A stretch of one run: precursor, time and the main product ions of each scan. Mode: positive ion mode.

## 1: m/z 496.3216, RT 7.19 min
83.0191 / 4 | 95.0806 / 4 | 98.9806 / 4 | 104.1043 / 5 | 109.0964 / 4 | 124.9934 / 4 | 136.0711 / 4 | 138.0889 / 4 | 155.0069 / 12 | 156.9565 / 6 |
164.0627 / 4 | 165.0852 / 5 | 172.0685 / 4 | 184.0680 / 19 | 194.8146 / 4 | 198.9255 / 4 | 215.0340 / 4 | 216.0577 / 8 | 222.0153 / 4 | 222.9938 / 4 |
236.1323 / 4 | 237.9961 / 5 | 280.2613 / 4 | 284.2552 / 4 | 294.2981 / 5 | 314.2681 / 4 | 324.3140 / 24 | 341.2261 / 4 | 355.3076 / 100 | 356.3108 / 20 |
371.1404 / 4 | 393.1506 / 4 | 439.3145 / 5 | 457.1866 / 7 | 463.2145 / 6 | 472.2694 / 4

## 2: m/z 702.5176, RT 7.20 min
95.0828 / 8 | 98.9812 / 6 | 107.0776 / 6 | 121.0947 / 9 | 123.1120 / 10 | 128.0767 / 8 | 149.1300 / 10 | 156.0091 / 6 | 184.0672 / 88 | 185.0730 / 14 |
239.2255 / 7 | 249.2545 / 6 | 265.2426 / 8 | 266.2746 / 13 | 267.2548 / 9 | 279.2572 / 15 | 280.2576 / 9 | 292.2878 / 8 | 293.2939 / 9 | 308.2804 / 8 |
311.1416 / 15 | 311.2457 / 11 | 313.2615 / 29 | 314.2642 / 14 | 328.1501 / 6 | 339.2777 / 100 | 340.2780 / 22 | 341.2816 / 12 | 364.2447 / 30 | 392.2817 / 9 |
461.2203 / 6 | 464.2990 / 7 | 521.1623 / 6 | 561.5055 / 20 | 604.3943 / 6 | 631.8347 / 7

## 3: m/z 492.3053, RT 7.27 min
98.9729 / 10 | 107.0861 / 9 | 109.0989 / 14 | 121.0928 / 10 | 135.0723 / 13 | 136.9151 / 10 | 150.9324 / 11 | 154.9951 / 19 | 166.0755 / 10 | 169.0085 / 11 |
169.9115 / 11 | 184.0616 / 26 | 205.9927 / 11 | 210.0636 / 11 | 210.9490 / 10 | 240.9509 / 11 | 245.0813 / 9 | 246.0375 / 10 | 247.8585 / 11 | 247.9367 / 12 |
264.2493 / 10 | 293.1730 / 12 | 303.9838 / 13 | 318.9333 / 9 | 320.3059 / 100 | 321.3112 / 26 | 337.1790 / 12 | 338.3175 / 46 | 339.3132 / 16 | 357.1765 / 11 |
389.1983 / 10 | 418.2721 / 12 | 474.2920 / 32 | 475.2998 / 10 | 489.2669 / 10 | 492.3020 / 31

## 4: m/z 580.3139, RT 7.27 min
93.0641 / 9 | 95.0790 / 14 | 98.0910 / 7 | 99.0369 / 9 | 115.0291 / 15 | 123.1073 / 11 | 140.0574 / 18 | 141.0490 / 7 | 154.9996 / 13 | 161.1181 / 7 |
173.0669 / 16 | 184.0600 / 12 | 185.0597 / 13 | 189.0600 / 79 | 190.0652 / 19 | 191.0662 / 8 | 205.1378 / 7 | 209.0109 / 14 | 266.2921 / 8 | 267.2479 / 7 |
294.2910 / 53 | 295.2943 / 22 | 301.1171 / 16 | 307.2739 / 8 | 339.2012 / 9 | 341.2690 / 9 | 356.1306 / 7 | 392.2615 / 100 | 393.2681 / 28 | 395.2912 / 11 |
437.2994 / 8 | 439.3047 / 85 | 440.3122 / 16 | 441.3243 / 10 | 475.1429 / 8 | 562.2920 / 8

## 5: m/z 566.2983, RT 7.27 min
101.0156 / 14 | 110.0582 / 15 | 111.1054 / 12 | 136.9858 / 13 | 154.9959 / 13 | 157.0392 / 14 | 159.0520 / 18 | 163.0210 / 12 | 175.0459 / 30 | 179.0184 / 12 |
184.0578 / 41 | 202.0945 / 12 | 209.0041 / 28 | 255.9501 / 14 | 267.2416 / 13 | 294.2919 / 92 | 295.2966 / 27 | 307.2780 / 17 | 325.9252 / 12 | 334.1254 / 12 |
335.1930 / 14 | 339.1898 / 26 | 340.1985 / 12 | 341.2720 / 15 | 348.2340 / 14 | 349.1656 / 13 | 357.2080 / 12 | 380.3479 / 12 | 381.3037 / 16 | 392.2592 / 100 |
393.2635 / 42 | 422.2540 / 15 | 425.2919 / 67 | 426.2970 / 17 | 478.2954 / 14 | 486.1985 / 15

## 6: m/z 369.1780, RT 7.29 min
47.0140 / 3 | 75.9520 / 4 | 91.0466 / 4 | 101.0586 / 4 | 103.0425 / 5 | 105.0616 / 9 | 107.0777 / 14 | 109.0910 / 3 | 113.0882 / 3 | 115.0456 / 3 |
117.0618 / 3 | 119.0766 / 100 | 120.0807 / 5 | 133.0535 / 15 | 135.0708 / 7 | 143.0748 / 3 | 159.1049 / 11 | 174.9943 / 3 | 175.1337 / 3 | 209.0632 / 3 |
210.9499 / 4 | 225.8106 / 3 | 229.1352 / 4 | 238.9168 / 3 | 287.2579 / 4 | 331.0637 / 4 | 351.1495 / 3

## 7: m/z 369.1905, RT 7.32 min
91.0506 / 4 | 101.0539 / 4 | 103.0490 / 6 | 105.0638 / 5 | 107.0817 / 12 | 117.0642 / 5 | 119.0797 / 100 | 120.0836 / 13 | 133.0597 / 12 | 134.0611 / 4 |
135.0740 / 8 | 142.0741 / 3 | 144.0869 / 5 | 156.0864 / 3 | 159.1104 / 9

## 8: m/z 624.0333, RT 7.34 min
184.0723 / 9 | 393.9696 / 4 | 475.9940 / 4 | 477.9894 / 6 | 540.0046 / 15 | 558.0142 / 4 | 622.0287 / 100

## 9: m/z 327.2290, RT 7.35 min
100.0693 / 11 | 109.1003 / 9 | 111.0804 / 9 | 115.0540 / 9 | 134.0658 / 9 | 135.0065 / 10 | 135.1220 / 13 | 137.1304 / 10 | 149.1301 / 11 | 150.0250 / 9 |
154.9510 / 11 | 159.1158 / 12 | 173.0143 / 9 | 184.0862 / 9 | 184.9854 / 10 | 186.8746 / 11 | 187.1219 / 9 | 192.8480 / 11 | 200.0074 / 11 | 205.1337 / 10 |
209.1129 / 10 | 210.9595 / 10 | 244.0464 / 9 | 247.2334 / 9 | 253.1189 / 10 | 257.1512 / 12 | 262.1703 / 11 | 275.1265 / 9 | 275.2683 / 10 | 279.1570 / 10 |
282.2809 / 20 | 303.1934 / 10 | 310.3093 / 11 | 311.3431 / 15 | 325.1793 / 9 | 327.2276 / 100

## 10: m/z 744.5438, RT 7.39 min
109.1453 / 6 | 130.1618 / 6 | 132.0782 / 6 | 135.1155 / 9 | 136.1248 / 6 | 138.0495 / 6 | 148.0716 / 6 | 156.1040 / 6 | 163.0719 / 6 | 163.1404 / 7 |
183.8221 / 6 | 184.0702 / 100 | 186.0767 / 6 | 193.0524 / 6 | 205.1565 / 6 | 247.2393 / 6 | 263.2311 / 8 | 265.2443 / 13 | 271.1742 / 6 | 274.0884 / 5 |
306.2737 / 8 | 337.2605 / 5 | 338.1299 / 6 | 339.2784 / 8 | 376.9604 / 5 | 383.8145 / 6 | 449.8766 / 5 | 502.3235 / 6 | 505.3362 / 5 | 506.3455 / 8 |
521.5266 / 5 | 564.3469 / 5 | 603.5237 / 79 | 604.5256 / 41 | 605.5344 / 10 | 644.1831 / 6

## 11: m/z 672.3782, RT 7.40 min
124.9944 / 5 | 146.9705 / 7 | 184.0617 / 100 | 185.0663 / 9 | 191.0580 / 4 | 489.3225 / 15 | 490.3242 / 11 | 504.3083 / 4 | 613.3144 / 9 | 614.3224 / 3 |
672.3844 / 5

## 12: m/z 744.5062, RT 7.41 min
95.0783 / 4 | 102.0492 / 4 | 107.0774 / 5 | 108.0835 / 4 | 121.0916 / 7 | 124.9895 / 14 | 137.1545 / 6 | 142.0155 / 4 | 146.9708 / 4 | 177.1484 / 4 |
184.0617 / 100 | 186.1219 / 4 | 207.0470 / 4 | 209.0654 / 4 | 247.2187 / 4 | 261.0609 / 5 | 267.2538 / 5 | 293.1119 / 6 | 306.2549 / 7 | 309.1006 / 4 |
310.2545 / 4 | 339.2682 / 6 | 351.1570 / 4 | 403.2497 / 4 | 441.2162 / 5 | 443.2245 / 6 | 491.3340 / 4 | 561.3440 / 4 | 597.9584 / 4 | 601.4839 / 7 |
603.4951 / 48 | 604.4993 / 25 | 605.4194 / 7 | 605.4944 / 12 | 648.2649 / 6 | 720.4447 / 5

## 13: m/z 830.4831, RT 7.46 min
146.9707 / 3 | 184.0592 / 43 | 185.0604 / 5 | 269.1504 / 3 | 647.4316 / 100 | 648.4354 / 30 | 649.4448 / 8 | 771.4180 / 58 | 772.4185 / 20 | 773.4162 / 11 |
827.9772 / 3 | 830.4829 / 62

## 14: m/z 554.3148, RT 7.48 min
98.9795 / 5 | 155.0010 / 18 | 173.0113 / 17 | 260.0371 / 3 | 369.3166 / 100 | 370.3180 / 28 | 371.3196 / 5 | 382.3081 / 18 | 449.2752 / 8

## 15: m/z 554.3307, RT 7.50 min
98.9816 / 6 | 106.0467 / 4 | 155.0060 / 21 | 173.0167 / 17 | 295.2910 / 4 | 369.3267 / 100 | 370.3299 / 25 | 371.3323 / 5 | 382.3196 / 15 | 383.3221 / 4

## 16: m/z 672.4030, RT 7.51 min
146.9770 / 8 | 155.0034 / 3 | 184.0685 / 100 | 185.0702 / 7 | 468.3666 / 4 | 478.3109 / 3 | 489.3412 / 33 | 490.3438 / 17 | 613.3304 / 31 | 614.3325 / 8 |
615.3381 / 4 | 672.4034 / 18

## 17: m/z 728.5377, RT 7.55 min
109.0972 / 13 | 124.9945 / 8 | 135.1133 / 9 | 157.0625 / 8 | 167.1337 / 9 | 175.1106 / 10 | 177.1604 / 8 | 181.0427 / 9 | 182.0056 / 8 | 184.0685 / 100 |
199.0031 / 11 | 239.2265 / 9 | 292.2919 / 9 | 294.3222 / 9 | 307.2943 / 8 | 308.2799 / 10 | 336.1809 / 9 | 337.2669 / 17 | 338.9601 / 11 | 339.2792 / 98 |
340.2877 / 20 | 390.2600 / 20 | 392.2773 / 9 | 422.1456 / 9 | 430.8275 / 9 | 434.1427 / 9 | 465.3146 / 9 | 468.1359 / 9 | 477.2241 / 9 | 478.3235 / 8 |
488.9587 / 9 | 493.3683 / 9 | 586.5119 / 9 | 587.5175 / 24 | 588.5333 / 15 | 669.3550 / 10

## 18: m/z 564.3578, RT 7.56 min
93.0721 / 8 | 95.0830 / 9 | 97.0645 / 9 | 99.0437 / 14 | 107.1404 / 8 | 131.0866 / 9 | 133.0626 / 25 | 137.1311 / 8 | 155.0092 / 31 | 155.1026 / 12 |
173.0792 / 100 | 174.0801 / 13 | 186.1095 / 7 | 205.9434 / 13 | 226.0784 / 8 | 229.0650 / 9 | 242.0169 / 9 | 265.2498 / 7 | 294.3133 / 29 | 296.0505 / 12 |
296.0934 / 7 | 307.2965 / 26 | 307.3457 / 8 | 339.2153 / 8 | 340.2145 / 13 | 341.3008 / 10 | 369.1951 / 14 | 383.9243 / 8 | 392.2860 / 17 | 393.2913 / 11 |
425.1211 / 9 | 461.2624 / 8 | 478.3184 / 10 | 504.3416 / 8 | 506.3577 / 8 | 562.3008 / 9

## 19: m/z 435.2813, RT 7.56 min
112.9983 / 91 | 123.1142 / 7 | 124.9987 / 8 | 137.1311 / 14 | 140.0656 / 11 | 141.9919 / 7 | 154.9467 / 7 | 155.0011 / 8 | 162.9834 / 8 | 163.0085 / 12 |
165.1691 / 7 | 166.0582 / 10 | 168.9859 / 7 | 169.0231 / 100 | 169.0516 / 8 | 170.0272 / 7 | 171.0263 / 10 | 184.0698 / 28 | 184.0921 / 14 | 193.0887 / 7 |
227.0478 / 8 | 229.0710 / 7 | 230.0462 / 8 | 237.1081 / 8 | 240.9327 / 7 | 245.1533 / 7 | 267.0820 / 7 | 279.2765 / 7 | 306.1250 / 7 | 320.2548 / 7 |
321.2013 / 14 | 339.2182 / 16 | 344.1736 / 7 | 355.2205 / 7 | 358.8788 / 7 | 382.1659 / 7

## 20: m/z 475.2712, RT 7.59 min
114.0906 / 9 | 125.0002 / 7 | 130.1050 / 7 | 134.9794 / 35 | 135.0000 / 14 | 136.9260 / 7 | 140.0629 / 7 | 150.9415 / 6 | 158.9931 / 6 | 163.0144 / 8 |
167.0659 / 6 | 173.0771 / 6 | 181.1530 / 6 | 184.0683 / 6 | 209.0137 / 22 | 211.0604 / 8 | 226.0510 / 6 | 229.0735 / 6 | 230.9576 / 7 | 261.1248 / 6 |
276.1654 / 7 | 279.1264 / 8 | 300.2198 / 8 | 319.1864 / 8 | 321.2116 / 6 | 323.2275 / 7 | 323.3026 / 7 | 341.2993 / 85 | 342.3043 / 25 | 343.3027 / 6 |
381.2932 / 6 | 382.3246 / 11 | 385.4711 / 7 | 472.3951 / 6 | 473.3616 / 6 | 475.2717 / 100

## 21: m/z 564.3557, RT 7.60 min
95.9376 / 6 | 97.0643 / 6 | 99.0426 / 8 | 105.0710 / 5 | 114.0901 / 5 | 121.1041 / 5 | 134.0639 / 7 | 142.0850 / 5 | 155.0060 / 20 | 168.0978 / 5 |
169.0191 / 8 | 173.0781 / 100 | 174.0833 / 16 | 184.0698 / 14 | 197.0582 / 5 | 227.0203 / 5 | 247.2437 / 6 | 258.9483 / 5 | 264.1496 / 5 | 267.2568 / 5 |
278.0702 / 5 | 294.3129 / 27 | 295.3133 / 6 | 296.3214 / 5 | 305.3422 / 5 | 307.2921 / 6 | 308.2894 / 5 | 337.1932 / 7 | 338.1552 / 5 | 339.2161 / 6 |
341.3044 / 6 | 374.2328 / 5 | 392.2866 / 19 | 393.2900 / 5 | 461.2538 / 6 | 461.3401 / 5

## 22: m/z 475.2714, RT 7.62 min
95.0460 / 3 | 109.0913 / 3 | 124.1203 / 3 | 134.9784 / 24 | 135.1178 / 4 | 137.1331 / 3 | 155.1814 / 3 | 160.9716 / 3 | 167.8093 / 3 | 168.0024 / 3 |
176.9886 / 9 | 179.0349 / 4 | 184.0719 / 6 | 186.1931 / 3 | 209.0155 / 7 | 264.0494 / 3 | 288.8874 / 3 | 297.1520 / 3 | 336.1915 / 3 | 337.1945 / 3 |
337.2656 / 4 | 337.9834 / 3 | 341.2979 / 35 | 342.3057 / 11 | 343.3028 / 4 | 361.1672 / 4 | 361.2692 / 3 | 363.2845 / 3 | 381.2891 / 5 | 382.2843 / 3 |
390.3412 / 3 | 443.2422 / 4 | 449.3283 / 3 | 457.2633 / 6 | 473.3936 / 3 | 475.2710 / 100

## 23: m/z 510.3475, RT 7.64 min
155.0077 / 6 | 169.0247 / 4 | 173.0184 / 5 | 216.0597 / 3 | 338.3353 / 19 | 339.3383 / 5 | 341.2986 / 4 | 369.3304 / 100 | 370.3331 / 31 | 371.3323 / 5

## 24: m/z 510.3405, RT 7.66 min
95.0814 / 3 | 98.9808 / 4 | 112.9961 / 3 | 155.0061 / 6 | 169.0205 / 4 | 173.0165 / 4 | 216.0561 / 3 | 338.3313 / 18 | 339.3345 / 4 | 341.2929 / 4 |
369.3254 / 100 | 370.3279 / 29 | 371.3305 / 4

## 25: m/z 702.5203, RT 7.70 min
76.8711 / 4 | 104.1016 / 6 | 108.0851 / 5 | 109.0969 / 6 | 121.0975 / 6 | 123.1107 / 7 | 149.1258 / 4 | 165.1600 / 4 | 184.0670 / 58 | 265.2435 / 10 |
266.2765 / 8 | 279.2581 / 10 | 280.2629 / 6 | 282.2644 / 4 | 292.2869 / 4 | 308.2875 / 7 | 311.2440 / 5 | 312.2479 / 5 | 313.2612 / 28 | 314.2646 / 4 |
338.9915 / 4 | 339.2223 / 4 | 339.2787 / 100 | 340.2798 / 23 | 341.2868 / 4 | 349.2229 / 4 | 364.2483 / 16 | 365.2560 / 5 | 377.2556 / 8 | 390.2650 / 5 |
401.2557 / 4 | 516.3595 / 9 | 531.2709 / 4 | 561.4973 / 11 | 563.5092 / 7 | 666.4957 / 4

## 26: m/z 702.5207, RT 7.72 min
95.0839 / 5 | 121.0958 / 6 | 128.1110 / 4 | 135.1132 / 10 | 137.1264 / 6 | 149.1259 / 11 | 158.0348 / 4 | 165.0885 / 4 | 184.0671 / 79 | 184.1048 / 5 |
261.2474 / 4 | 266.2754 / 9 | 279.2591 / 11 | 280.2639 / 5 | 292.2900 / 4 | 308.2848 / 8 | 311.2417 / 5 | 313.2605 / 23 | 339.2795 / 100 | 340.2831 / 21 |
341.2837 / 4 | 346.2394 / 5 | 348.2697 / 7 | 348.3008 / 5 | 349.2245 / 5 | 350.2433 / 4 | 364.2509 / 19 | 365.2649 / 4 | 377.2544 / 4 | 390.2607 / 4 |
392.2773 / 4 | 401.2583 / 7 | 476.2582 / 4 | 515.3544 / 3 | 561.5071 / 9 | 562.5126 / 10

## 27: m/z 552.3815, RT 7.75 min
104.1028 / 18 | 105.1033 / 5 | 124.9943 / 9 | 184.0665 / 100 | 185.0694 / 7 | 285.9432 / 3 | 369.3183 / 5 | 534.3714 / 4 | 552.3806 / 23

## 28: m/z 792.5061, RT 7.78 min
149.1246 / 3 | 184.0663 / 100 | 185.0674 / 23 | 186.0708 / 19 | 265.2431 / 4 | 339.2749 / 4 | 340.2746 / 3 | 351.2417 / 3 | 493.3711 / 13 | 504.3215 / 6 |
604.5100 / 5 | 605.5229 / 20 | 606.5263 / 5 | 615.4699 / 4 | 616.4802 / 4 | 633.4890 / 4 | 788.5748 / 6 | 789.5780 / 5

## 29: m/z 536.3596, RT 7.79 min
62.9369 / 3 | 95.0798 / 4 | 111.1152 / 5 | 121.0991 / 5 | 135.1168 / 4 | 155.0083 / 8 | 198.0475 / 5 | 216.0591 / 6 | 233.2247 / 4 | 237.2183 / 3 |
303.2965 / 3 | 321.3102 / 4 | 364.3490 / 26 | 365.3578 / 12 | 377.3317 / 3 | 395.3442 / 100 | 395.3974 / 3 | 396.3459 / 26 | 397.3489 / 5 | 478.3137 / 4 |
491.2232 / 3 | 534.4100 / 4

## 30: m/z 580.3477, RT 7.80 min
89.9173 / 12 | 94.8829 / 11 | 95.0814 / 10 | 98.9804 / 11 | 110.1021 / 10 | 135.1153 / 10 | 151.0927 / 13 | 155.0091 / 33 | 156.0064 / 11 | 159.1128 / 11 |
168.0713 / 10 | 168.9538 / 13 | 173.0149 / 18 | 179.1040 / 13 | 184.0679 / 27 | 185.0727 / 11 | 186.9689 / 11 | 187.0917 / 43 | 196.9318 / 11 | 204.9790 / 11 |
229.0334 / 12 | 238.1438 / 11 | 244.1287 / 14 | 258.0811 / 12 | 264.8888 / 12 | 294.3059 / 19 | 300.9629 / 11 | 320.3095 / 12 | 321.2351 / 11 | 321.3056 / 25 |
395.2362 / 11 | 395.3426 / 100 | 396.3499 / 34 | 397.3452 / 18 | 478.3129 / 23 | 481.4131 / 11

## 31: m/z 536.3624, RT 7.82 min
155.0085 / 7 | 173.0167 / 4 | 216.0571 / 4 | 321.3098 / 4 | 364.3521 / 18 | 365.3536 / 4 | 395.3457 / 100 | 396.3474 / 24 | 397.3538 / 4

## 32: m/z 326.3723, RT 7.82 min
74.0080 / 2 | 95.0808 / 2 | 109.1037 / 2 | 114.0905 / 2 | 123.1204 / 2 | 129.0889 / 2 | 136.9267 / 2 | 154.9437 / 3 | 174.1246 / 2 | 174.8677 / 2 |
174.9440 / 2 | 177.1224 / 2 | 183.0116 / 2 | 184.2012 / 8 | 185.0015 / 2 | 186.2178 / 26 | 187.2181 / 5 | 188.2247 / 3 | 211.1441 / 2 | 212.2460 / 2 |
217.8810 / 2 | 246.9860 / 2 | 251.9653 / 3 | 254.9050 / 2 | 267.9558 / 2 | 270.0521 / 2 | 281.8961 / 2 | 283.1932 / 2 | 284.1131 / 2 | 292.0888 / 2 |
298.8539 / 2 | 310.7215 / 2 | 311.2578 / 2 | 326.3721 / 100

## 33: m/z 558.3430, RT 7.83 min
107.0805 / 6 | 130.0437 / 7 | 145.9794 / 6 | 164.0091 / 6 | 181.0913 / 6 | 184.0733 / 9 | 185.0015 / 5 | 194.9126 / 6 | 194.9979 / 16 | 201.0941 / 5 |
215.1024 / 6 | 225.0418 / 5 | 237.0356 / 5 | 242.9602 / 6 | 328.3363 / 6 | 337.2023 / 5 | 348.0514 / 6 | 365.7827 / 7 | 395.3487 / 19 | 396.3473 / 9 |
417.3367 / 6 | 424.2719 / 6 | 435.3311 / 9 | 446.2324 / 7 | 465.2461 / 5 | 478.3239 / 5 | 497.2877 / 14 | 498.4013 / 6 | 504.3177 / 6 | 513.7159 / 6 |
515.3020 / 100 | 516.3033 / 48 | 516.3638 / 6 | 517.3101 / 10 | 531.2528 / 9 | 558.3420 / 15

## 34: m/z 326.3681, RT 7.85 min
85.9261 / 1 | 95.0602 / 1 | 97.0590 / 1 | 128.8682 / 1 | 147.0385 / 2 | 153.9955 / 2 | 175.1126 / 1 | 182.1632 / 1 | 184.2042 / 2 | 186.0453 / 1 |
186.2162 / 33 | 187.2207 / 6 | 187.8678 / 1 | 188.2140 / 2 | 188.8336 / 1 | 191.0745 / 2 | 192.9475 / 1 | 193.8680 / 1 | 201.1278 / 2 | 202.8596 / 1 |
206.0342 / 1 | 212.8707 / 1 | 217.0570 / 2 | 228.1086 / 2 | 230.8699 / 1 | 232.8493 / 1 | 238.8599 / 2 | 242.1305 / 1 | 250.1604 / 1 | 256.0581 / 2 |
272.8879 / 1 | 284.2836 / 1 | 293.7246 / 1 | 322.0235 / 1 | 326.3681 / 100

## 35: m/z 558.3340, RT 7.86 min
95.0854 / 8 | 104.0544 / 7 | 137.1336 / 9 | 140.0610 / 8 | 140.8903 / 8 | 145.0567 / 8 | 145.9966 / 9 | 164.0076 / 9 | 172.9493 / 10 | 176.9809 / 7 |
182.0264 / 8 | 184.0685 / 15 | 194.9965 / 30 | 201.0188 / 7 | 202.9785 / 9 | 245.2271 / 8 | 267.0939 / 8 | 321.1832 / 14 | 363.1519 / 11 | 395.3393 / 22 |
396.3432 / 14 | 397.2188 / 10 | 417.2859 / 9 | 427.8316 / 9 | 432.9781 / 10 | 436.3514 / 10 | 445.2403 / 9 | 497.2893 / 15 | 498.2954 / 15 | 505.3279 / 11 |
506.3488 / 11 | 515.2940 / 100 | 516.3000 / 34 | 518.2725 / 8 | 522.2366 / 7 | 558.3330 / 16

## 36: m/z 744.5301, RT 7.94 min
95.0782 / 4 | 98.9497 / 4 | 98.9794 / 7 | 107.0827 / 5 | 109.0967 / 5 | 124.9990 / 4 | 137.1253 / 7 | 149.1266 / 5 | 153.0836 / 4 | 161.1297 / 4 |
168.1077 / 4 | 171.9749 / 4 | 184.0672 / 100 | 184.1927 / 4 | 185.0718 / 7 | 186.0699 / 4 | 213.0801 / 4 | 231.1349 / 4 | 247.2363 / 4 | 263.2260 / 5 |
264.2310 / 4 | 265.2410 / 6 | 267.2619 / 6 | 308.2834 / 4 | 339.2787 / 10 | 341.2911 / 6 | 377.2624 / 4 | 387.7429 / 4 | 401.1768 / 4 | 527.2661 / 4 |
542.0468 / 4 | 578.4967 / 4 | 603.5135 / 94 | 603.5815 / 4 | 604.5158 / 24 | 605.5209 / 9

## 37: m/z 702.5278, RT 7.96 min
97.0615 / 6 | 109.0989 / 3 | 121.0990 / 7 | 124.9970 / 6 | 135.1131 / 3 | 149.1298 / 4 | 184.0696 / 100 | 185.0735 / 11 | 265.2464 / 7 | 266.2798 / 5 |
279.2631 / 6 | 280.2685 / 3 | 308.2896 / 4 | 313.2672 / 13 | 339.2832 / 57 | 340.2845 / 12 | 364.2543 / 12 | 365.2559 / 6 | 390.2748 / 3 | 561.5079 / 5 |
562.5178 / 4 | 563.5259 / 3 | 700.4356 / 5

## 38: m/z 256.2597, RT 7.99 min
66.8846 / 13 | 100.9504 / 9 | 101.0547 / 11 | 108.9897 / 13 | 115.9639 / 16 | 116.1017 / 9 | 116.9711 / 15 | 129.9694 / 17 | 135.9662 / 15 | 137.9633 / 9 |
140.9798 / 9 | 141.9751 / 17 | 143.0858 / 13 | 145.9597 / 22 | 146.9612 / 10 | 148.9720 / 19 | 153.9707 / 9 | 154.1311 / 12 | 157.9741 / 18 | 158.9784 / 22 |
159.9717 / 9 | 160.1056 / 9 | 163.1076 / 10 | 166.9772 / 11 | 169.9760 / 15 | 171.1139 / 11 | 177.9800 / 9 | 184.0811 / 9 | 186.1766 / 13 | 190.0006 / 9 |
190.2430 / 9 | 198.0895 / 9 | 210.9597 / 9 | 214.2114 / 9 | 228.1451 / 11 | 256.2585 / 100

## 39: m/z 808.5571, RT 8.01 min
124.9967 / 3 | 146.9770 / 31 | 184.0680 / 100 | 185.0724 / 3 | 603.5159 / 9 | 604.5181 / 6 | 625.4963 / 22 | 626.4990 / 14 | 627.5057 / 3 | 749.4888 / 15 |
750.4871 / 8 | 808.5552 / 28

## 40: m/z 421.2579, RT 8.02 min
98.9806 / 22 | 114.0888 / 11 | 124.9939 / 11 | 127.1453 / 11 | 133.0557 / 11 | 151.1423 / 11 | 155.0045 / 100 | 156.0072 / 15 | 157.0104 / 11 | 158.9856 / 14 |
164.0149 / 11 | 174.8783 / 12 | 176.1475 / 12 | 177.0086 / 11 | 181.0619 / 15 | 184.0705 / 44 | 185.0095 / 12 | 186.9722 / 11 | 192.9223 / 10 | 203.0076 / 11 |
213.0379 / 14 | 213.1446 / 10 | 235.0775 / 11 | 251.9773 / 13 | 267.2620 / 11 | 319.1837 / 11 | 321.2024 / 13 | 331.2067 / 21 | 333.1246 / 12 | 339.2071 / 15 |
339.2730 / 12 | 341.2005 / 11 | 352.1696 / 14 | 354.1840 / 15 | 357.2133 / 15 | 418.2358 / 12

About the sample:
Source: Homo sapiens
Mass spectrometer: maXis
Sample: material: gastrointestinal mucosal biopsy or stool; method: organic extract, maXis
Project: Human dataset
Tags: Human, Gastrointestinal tract
Repository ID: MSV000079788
